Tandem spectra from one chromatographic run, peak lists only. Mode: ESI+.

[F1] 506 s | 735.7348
735.7322 (I=100)
88.1133 (I=30)
630.6157 (I=23)
648.6281 (I=10)
264.2676 (I=3)
612.6028 (I=1)

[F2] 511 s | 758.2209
758.2173 (I=100)
281.0507 (I=36)
503.1070 (I=32)
429.0882 (I=23)
341.0178 (I=17)
355.0695 (I=14)
415.0358 (I=14)
221.0842 (I=9)
147.0653 (I=5)
207.0318 (I=4)
326.9660 (I=3)
295.1020 (I=3)
741.1927 (I=2)
266.9995 (I=2)
755.8062 (I=1)

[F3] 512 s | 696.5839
581.5378 (I=100)
369.3523 (I=87)
661.5432 (I=11)
679.5561 (I=10)
370.3544 (I=8)
371.3578 (I=8)
580.5392 (I=8)
293.2104 (I=7)
633.6339 (I=7)
579.5254 (I=7)
679.4269 (I=5)
651.6484 (I=5)
678.6283 (I=4)
399.3312 (I=4)

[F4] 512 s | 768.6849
768.6807 (I=100)
88.1135 (I=14)
389.3026 (I=10)
627.5269 (I=9)
282.2802 (I=8)
184.0718 (I=6)
495.4061 (I=5)
579.5305 (I=5)
310.3068 (I=4)
369.3480 (I=3)
361.2682 (I=3)
670.6183 (I=2)
627.4999 (I=2)
709.4929 (I=2)
341.3061 (I=2)
514.3558 (I=2)
706.6023 (I=2)
686.5847 (I=1)
481.3890 (I=1)
733.6134 (I=1)
708.5683 (I=1)
706.6360 (I=1)
308.3017 (I=1)
132.1400 (I=1)
708.5489 (I=1)
686.5959 (I=1)

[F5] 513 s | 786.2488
786.2504 (I=100)
184.0729 (I=44)
645.6268 (I=9)
339.2847 (I=3)
367.3227 (I=3)
448.3487 (I=3)
395.3527 (I=3)
784.0862 (I=2)

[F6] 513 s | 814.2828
184.0737 (I=100)
814.2906 (I=26)
796.6565 (I=19)
629.5430 (I=18)
673.6700 (I=17)
671.6074 (I=16)
729.5533 (I=15)
796.5370 (I=14)
745.5105 (I=12)
74.0985 (I=11)
747.5074 (I=8)
125.0006 (I=7)
185.0766 (I=6)
796.7103 (I=6)
339.2961 (I=5)
782.6246 (I=4)
763.5450 (I=4)

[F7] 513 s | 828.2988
828.2934 (I=100)
810.7032 (I=65)
184.0744 (I=45)
768.5681 (I=39)
88.1127 (I=27)
648.6552 (I=18)
809.7173 (I=16)
647.6457 (I=15)
768.5960 (I=13)
811.6517 (I=13)
264.2690 (I=10)
514.3650 (I=8)
265.2730 (I=6)
769.5706 (I=6)
811.6332 (I=6)
670.6238 (I=5)
527.3756 (I=5)
577.5224 (I=5)
529.3786 (I=5)
809.6807 (I=5)
646.4755 (I=4)
645.4738 (I=4)
351.1295 (I=4)
489.3335 (I=4)
629.6447 (I=4)
798.6160 (I=4)
603.5369 (I=3)
769.4850 (I=3)

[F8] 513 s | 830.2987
184.0727 (I=100)
830.2935 (I=18)
369.3556 (I=9)
88.1135 (I=7)

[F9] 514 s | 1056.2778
1056.2725 (I=100)
371.1008 (I=19)
355.0694 (I=13)
445.1186 (I=13)
429.0877 (I=9)
341.0164 (I=4)
281.0497 (I=3)
519.1346 (I=3)
503.1062 (I=2)
297.0821 (I=1)
266.9993 (I=1)

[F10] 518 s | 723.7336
723.7311 (I=100)
88.1133 (I=41)
618.6159 (I=26)
370.3545 (I=25)
369.3513 (I=18)
636.6251 (I=11)
264.2678 (I=5)
688.5693 (I=3)
706.5874 (I=2)
600.6081 (I=2)

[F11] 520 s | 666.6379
648.6307 (I=100)
666.6282 (I=88)
630.6118 (I=31)
369.3548 (I=29)
631.5634 (I=26)
264.2681 (I=18)
339.2888 (I=13)
649.5828 (I=9)
618.6152 (I=8)
367.3163 (I=7)
631.6339 (I=7)
252.2744 (I=5)
370.3574 (I=5)
649.6381 (I=5)
282.2808 (I=4)

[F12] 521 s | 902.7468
629.4755 (I=100)
605.4744 (I=56)
575.5001 (I=52)
885.7115 (I=19)
293.2109 (I=17)
843.6177 (I=10)
867.7080 (I=8)
631.4879 (I=6)
603.4597 (I=5)

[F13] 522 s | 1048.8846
658.6094 (I=100)
413.2671 (I=11)
907.6872 (I=6)

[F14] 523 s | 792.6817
792.6777 (I=100)
88.1135 (I=15)
774.5469 (I=3)
184.0720 (I=2)
651.5371 (I=2)
607.5646 (I=2)
369.3517 (I=2)
493.3904 (I=2)
603.5328 (I=2)
732.4891 (I=1)
89.1169 (I=1)
607.5295 (I=1)
387.2950 (I=1)
605.5410 (I=1)
389.3031 (I=1)
733.5565 (I=1)
334.3143 (I=1)
88.0761 (I=1)
364.1521 (I=1)
293.2090 (I=1)

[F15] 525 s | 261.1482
98.9765 (I=100)
99.9787 (I=42)
140.0030 (I=39)
160.0363 (I=38)
159.9979 (I=32)
200.0573 (I=22)
159.0327 (I=19)
158.9962 (I=17)
202.1208 (I=16)
201.0630 (I=14)
219.0934 (I=13)
201.0127 (I=12)
159.9060 (I=11)
140.9985 (I=10)
201.0537 (I=9)
141.0161 (I=8)
201.0987 (I=6)
88.1171 (I=6)
184.1431 (I=6)
141.0073 (I=5)
88.1089 (I=4)

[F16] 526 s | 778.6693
778.6654 (I=100)
743.6212 (I=32)
473.3301 (I=10)
221.0479 (I=7)
100.1130 (I=4)
725.6045 (I=3)
461.2930 (I=3)
761.6289 (I=3)
88.1139 (I=2)
489.3197 (I=1)

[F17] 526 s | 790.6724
790.6652 (I=100)
605.5480 (I=18)
88.1132 (I=8)
184.0743 (I=8)
772.5571 (I=4)
100.1123 (I=3)
730.5454 (I=2)
185.0783 (I=1)
649.6528 (I=1)
773.6899 (I=1)
772.5201 (I=1)
647.5823 (I=1)
606.5785 (I=1)
601.5313 (I=1)
788.1340 (I=1)
429.3754 (I=1)
731.5097 (I=1)
690.4766 (I=1)
186.0812 (I=1)

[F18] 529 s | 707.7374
707.7377 (I=100)
88.1130 (I=25)
608.6284 (I=25)
630.5376 (I=12)
524.4706 (I=9)
523.4583 (I=6)
429.3729 (I=6)
590.6177 (I=5)
184.0723 (I=5)
620.6195 (I=5)
690.7209 (I=5)
602.6086 (I=4)
644.6466 (I=4)
268.3055 (I=4)
672.6107 (I=4)
689.6581 (I=4)
620.6427 (I=4)
410.3778 (I=3)
672.5812 (I=3)
433.3237 (I=3)
369.3586 (I=3)
409.3593 (I=3)
337.2692 (I=3)
672.6535 (I=2)
662.6338 (I=2)
648.5331 (I=2)
369.3487 (I=2)
592.5754 (I=2)

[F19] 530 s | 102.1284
102.1280 (I=100)
60.0470 (I=46)
60.0838 (I=37)
58.0680 (I=15)
74.0979 (I=9)
72.0822 (I=3)

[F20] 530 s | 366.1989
279.0930 (I=100)
88.1134 (I=46)
366.1989 (I=32)
201.0458 (I=10)
324.1863 (I=9)
223.1090 (I=7)
181.0582 (I=5)
283.1781 (I=4)
349.2971 (I=4)

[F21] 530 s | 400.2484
88.1136 (I=100)
400.2500 (I=56)
311.3007 (I=10)
271.1588 (I=10)
74.0993 (I=7)
100.1117 (I=5)
383.2581 (I=5)
383.2802 (I=5)

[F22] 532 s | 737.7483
737.7480 (I=100)
88.1135 (I=50)
632.6341 (I=37)
650.6431 (I=16)
264.2690 (I=6)
614.6213 (I=3)

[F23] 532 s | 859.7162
859.7241 (I=100)
842.6973 (I=19)
673.6367 (I=6)
184.0743 (I=6)
672.6107 (I=4)
764.5105 (I=4)
398.3875 (I=4)
758.5634 (I=4)
799.5940 (I=3)
397.3871 (I=3)
586.4636 (I=3)
794.5620 (I=3)
614.4601 (I=3)
560.4441 (I=3)
776.5397 (I=3)
588.4689 (I=3)
602.5331 (I=2)
561.4548 (I=2)
799.5567 (I=2)
824.6921 (I=2)
548.4894 (I=2)
559.4465 (I=2)
782.5657 (I=2)
549.4872 (I=2)
616.4973 (I=2)
755.6030 (I=2)
841.6794 (I=2)
824.5960 (I=2)

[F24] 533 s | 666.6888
666.6835 (I=100)
369.3517 (I=20)
648.6505 (I=17)
59.0629 (I=6)
631.5672 (I=6)
608.6189 (I=5)
280.3075 (I=4)
649.6345 (I=3)
656.6638 (I=3)
631.5228 (I=3)
551.5023 (I=2)
649.5748 (I=2)
313.2711 (I=2)
649.6540 (I=2)
590.6196 (I=2)
135.1185 (I=1)
393.3251 (I=1)
656.6390 (I=1)
631.5396 (I=1)
617.5887 (I=1)
279.2947 (I=1)
265.2719 (I=1)
264.2572 (I=1)
384.3269 (I=1)
630.6319 (I=1)

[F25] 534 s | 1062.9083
672.6258 (I=100)
1062.8990 (I=61)
413.2660 (I=11)
1045.8340 (I=8)

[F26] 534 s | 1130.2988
1130.2909 (I=100)
371.1008 (I=16)
445.1190 (I=11)
355.0689 (I=10)
429.0882 (I=6)
341.0175 (I=3)
281.0510 (I=2)
519.1356 (I=2)
503.1063 (I=2)
297.0818 (I=1)
266.9984 (I=1)

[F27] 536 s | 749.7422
632.6328 (I=100)
749.7482 (I=65)
650.6438 (I=44)
264.2670 (I=20)
709.3828 (I=11)
614.6172 (I=9)
370.3528 (I=5)

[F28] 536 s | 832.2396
832.2361 (I=100)
355.0694 (I=50)
281.0512 (I=23)
503.1074 (I=17)
429.0886 (I=17)
221.0846 (I=15)
415.0366 (I=10)
341.0180 (I=10)
577.1259 (I=8)
266.9993 (I=5)
815.2130 (I=5)
295.1036 (I=4)
207.0323 (I=4)
147.0659 (I=3)
400.9849 (I=3)
489.0550 (I=3)
829.5759 (I=2)
326.9658 (I=2)

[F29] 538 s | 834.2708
355.0700 (I=100)
357.0683 (I=77)
356.0706 (I=55)
281.0511 (I=40)
221.0841 (I=25)
505.1044 (I=22)
283.0488 (I=20)
431.0872 (I=18)
282.0509 (I=16)
429.0884 (I=15)
817.2133 (I=12)
341.0176 (I=12)
579.1247 (I=12)
503.1074 (I=11)
417.0339 (I=11)
415.0353 (I=10)
504.1077 (I=10)
343.0156 (I=9)
430.0892 (I=9)
222.0846 (I=8)
223.0818 (I=8)
266.9988 (I=7)
147.0654 (I=6)
416.0374 (I=6)
342.0185 (I=6)
207.0318 (I=5)
831.5713 (I=5)
295.1026 (I=5)

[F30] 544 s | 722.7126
722.7115 (I=100)
425.3630 (I=9)
59.0631 (I=8)
449.3619 (I=7)
575.5016 (I=7)
623.6516 (I=4)
607.5698 (I=4)
369.3534 (I=3)
463.3753 (I=3)
423.3463 (I=3)
646.6546 (I=2)
704.6912 (I=2)
521.4561 (I=2)
561.4827 (I=2)
522.5239 (I=2)
589.5185 (I=2)
451.3738 (I=2)
435.3443 (I=1)
465.3931 (I=1)
477.3882 (I=1)
687.6188 (I=1)
705.6107 (I=1)
505.4208 (I=1)
437.3626 (I=1)
493.4284 (I=1)
581.5373 (I=1)
549.4890 (I=1)
705.5256 (I=1)

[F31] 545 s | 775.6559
715.4559 (I=100)
690.5736 (I=38)
757.5572 (I=31)
184.0737 (I=17)
445.1969 (I=12)
658.6442 (I=7)
715.5935 (I=5)
757.7225 (I=5)
88.1141 (I=5)
445.2143 (I=4)
690.6237 (I=4)

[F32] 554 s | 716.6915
716.6907 (I=100)
59.0633 (I=16)
714.4003 (I=1)
165.0931 (I=1)
88.1139 (I=1)

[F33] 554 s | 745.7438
745.7380 (I=100)
88.1132 (I=37)
88.0767 (I=3)

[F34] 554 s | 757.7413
757.7446 (I=100)
100.1132 (I=25)
697.5866 (I=14)
337.2419 (I=5)
338.2478 (I=4)
83.0867 (I=1)
184.0738 (I=1)
696.5906 (I=1)

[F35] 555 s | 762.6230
465.3946 (I=100)
680.6223 (I=89)
545.4569 (I=49)
491.4088 (I=41)
463.3784 (I=40)
573.4869 (I=40)
601.5192 (I=38)
519.4407 (I=35)
745.6359 (I=18)
517.4238 (I=18)
547.4705 (I=14)
575.5015 (I=10)
467.4091 (I=10)
489.3914 (I=7)
702.6017 (I=5)
263.2365 (I=4)

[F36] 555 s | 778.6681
778.6652 (I=100)
743.6215 (I=45)
473.3287 (I=13)
221.0480 (I=8)
725.6119 (I=5)
761.6346 (I=4)
661.6747 (I=3)
696.5963 (I=3)
461.2940 (I=3)
100.1137 (I=3)
369.3546 (I=2)
491.3382 (I=2)
713.5785 (I=2)

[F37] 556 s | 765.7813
765.7817 (I=100)
680.6209 (I=60)
88.1132 (I=22)
660.6624 (I=15)
703.6071 (I=7)
678.6761 (I=6)
467.4004 (I=6)
748.6458 (I=5)
548.4666 (I=5)
580.5400 (I=4)
604.5330 (I=4)
466.3950 (I=4)
468.4104 (I=4)
465.3847 (I=3)
102.1287 (I=3)
576.5018 (I=3)
547.4690 (I=3)
492.4053 (I=3)
491.3981 (I=3)
683.6330 (I=3)
519.4324 (I=3)
577.5181 (I=2)

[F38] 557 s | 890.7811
890.7737 (I=100)
855.7427 (I=73)
577.5153 (I=24)
599.5018 (I=15)
573.4878 (I=11)
873.7451 (I=9)
617.5053 (I=8)
591.4937 (I=7)
837.7338 (I=7)
576.5067 (I=6)
616.5021 (I=6)
593.5056 (I=6)
592.5007 (I=5)
575.5047 (I=5)
261.2214 (I=4)
603.5330 (I=4)
590.4877 (I=3)

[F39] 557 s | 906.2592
906.2559 (I=100)
429.0886 (I=38)
355.0701 (I=27)
341.0186 (I=11)
281.0515 (I=10)
221.0845 (I=9)
503.1066 (I=5)
889.2329 (I=4)
295.1035 (I=4)
415.0368 (I=3)
207.0321 (I=3)
651.1436 (I=2)
266.9996 (I=2)
577.1240 (I=2)
489.0544 (I=2)
369.1226 (I=2)
400.9845 (I=2)
147.0655 (I=2)

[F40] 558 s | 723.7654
723.7719 (I=100)
88.1134 (I=30)
636.6632 (I=11)
688.6376 (I=11)
663.4631 (I=3)
608.5620 (I=3)
663.5545 (I=3)
660.6766 (I=2)
705.6971 (I=2)
678.6730 (I=2)
608.5844 (I=2)
339.2831 (I=2)
706.6886 (I=2)
59.0625 (I=2)
688.6908 (I=2)
607.3948 (I=1)
618.6404 (I=1)
268.3015 (I=1)

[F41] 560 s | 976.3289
976.3342 (I=100)
88.1132 (I=23)
894.7254 (I=3)
891.7173 (I=3)
911.4858 (I=2)
806.5729 (I=2)
916.4147 (I=2)
881.5763 (I=2)
923.5045 (I=1)
916.6544 (I=1)
911.4445 (I=1)

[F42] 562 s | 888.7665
888.7600 (I=100)
871.7365 (I=98)
589.4818 (I=46)
615.4967 (I=45)
577.5175 (I=41)
591.4966 (I=14)
601.5179 (I=13)
277.2156 (I=9)

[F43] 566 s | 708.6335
708.6263 (I=100)
369.3499 (I=25)
295.2263 (I=12)
663.5669 (I=7)
277.2149 (I=4)
673.6371 (I=3)
411.3536 (I=3)
370.3538 (I=2)
673.5809 (I=2)
607.3901 (I=2)
691.5850 (I=2)
691.6152 (I=2)
257.2289 (I=1)
367.3302 (I=1)
706.3651 (I=1)
663.4623 (I=1)
663.5964 (I=1)
655.6633 (I=1)

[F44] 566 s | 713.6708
440.3821 (I=100)
496.4452 (I=82)
468.4133 (I=47)
439.3791 (I=43)
524.4763 (I=41)
495.4412 (I=36)
552.5057 (I=32)
467.4100 (I=22)
523.4735 (I=12)
412.3501 (I=10)
551.5004 (I=7)
411.3463 (I=5)

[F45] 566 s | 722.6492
369.3548 (I=100)
59.0642 (I=21)
705.5075 (I=20)
687.6336 (I=14)
705.5757 (I=10)
579.5103 (I=9)
339.2860 (I=7)
607.5715 (I=7)
705.4760 (I=7)
704.6031 (I=7)
88.1135 (I=6)
581.7371 (I=6)
578.5246 (I=6)
440.3832 (I=6)
705.6771 (I=5)
687.6866 (I=5)
669.6529 (I=5)
581.5345 (I=4)
522.4479 (I=4)
521.4579 (I=4)

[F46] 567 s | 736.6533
701.5696 (I=100)
431.2819 (I=53)
551.5066 (I=30)
179.0013 (I=30)
683.5645 (I=27)
463.3748 (I=24)
719.5674 (I=22)
577.5213 (I=14)
701.6353 (I=13)
437.4134 (I=10)
701.6896 (I=8)
523.4814 (I=8)
718.5900 (I=8)
719.6508 (I=7)
439.3767 (I=7)
719.7361 (I=7)
465.4008 (I=7)
519.4503 (I=7)
519.4310 (I=6)
437.3601 (I=6)
194.9939 (I=6)
74.0979 (I=6)
495.4506 (I=5)
685.5518 (I=5)
369.3584 (I=5)
719.5219 (I=5)
339.3041 (I=4)
184.0744 (I=4)

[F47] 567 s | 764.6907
493.4240 (I=100)
547.4705 (I=89)
521.4586 (I=41)
465.3929 (I=30)
519.4428 (I=25)
575.5016 (I=16)
102.1286 (I=14)
579.5359 (I=13)
467.4083 (I=13)
747.6553 (I=9)
491.4091 (I=6)

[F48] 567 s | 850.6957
815.6590 (I=100)
799.6364 (I=63)
627.5357 (I=30)
577.5168 (I=27)
547.3479 (I=24)
833.6592 (I=20)
832.7637 (I=18)
832.7350 (I=17)
295.0679 (I=14)
744.6292 (I=12)
505.4362 (I=11)
601.5180 (I=10)
785.6330 (I=9)
502.4896 (I=9)
527.4083 (I=9)
577.4866 (I=9)
833.6907 (I=9)
546.5184 (I=9)
184.0707 (I=7)
743.6239 (I=7)
563.5262 (I=7)
551.5172 (I=7)
832.5861 (I=7)
575.5139 (I=6)
551.4115 (I=6)
763.5969 (I=5)
281.0548 (I=5)
264.2740 (I=5)

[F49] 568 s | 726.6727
726.6665 (I=100)
509.4557 (I=14)
481.4256 (I=14)
467.4096 (I=12)
88.1130 (I=7)
453.3913 (I=5)
523.4609 (I=3)
537.4883 (I=2)
495.4390 (I=2)
523.4824 (I=2)
439.3739 (I=2)
691.6463 (I=1)
709.5216 (I=1)
611.5437 (I=1)
439.3885 (I=1)
667.4922 (I=1)
543.4909 (I=1)

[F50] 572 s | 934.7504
934.7584 (I=100)
623.5021 (I=14)
625.5161 (I=9)
917.7191 (I=8)
88.1129 (I=3)
633.5078 (I=2)
613.4783 (I=2)
607.5665 (I=1)
770.6357 (I=1)
339.2878 (I=1)
647.4937 (I=1)
627.5275 (I=1)
899.7467 (I=1)
621.4987 (I=1)
615.5026 (I=1)
899.8297 (I=1)
599.4988 (I=1)
649.5197 (I=1)
899.7805 (I=1)

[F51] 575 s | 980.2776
980.2731 (I=100)
429.0883 (I=22)
503.1068 (I=20)
355.0696 (I=15)
281.0510 (I=14)
341.0176 (I=7)
221.0842 (I=7)
415.0367 (I=4)
963.2488 (I=4)
295.1028 (I=3)
963.7237 (I=2)
207.0319 (I=2)
369.1225 (I=2)
147.0654 (I=1)
266.9986 (I=1)

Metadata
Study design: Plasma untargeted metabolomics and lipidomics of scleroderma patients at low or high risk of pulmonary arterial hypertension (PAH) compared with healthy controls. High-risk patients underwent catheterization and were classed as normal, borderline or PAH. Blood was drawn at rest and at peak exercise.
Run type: pooled QC
Method: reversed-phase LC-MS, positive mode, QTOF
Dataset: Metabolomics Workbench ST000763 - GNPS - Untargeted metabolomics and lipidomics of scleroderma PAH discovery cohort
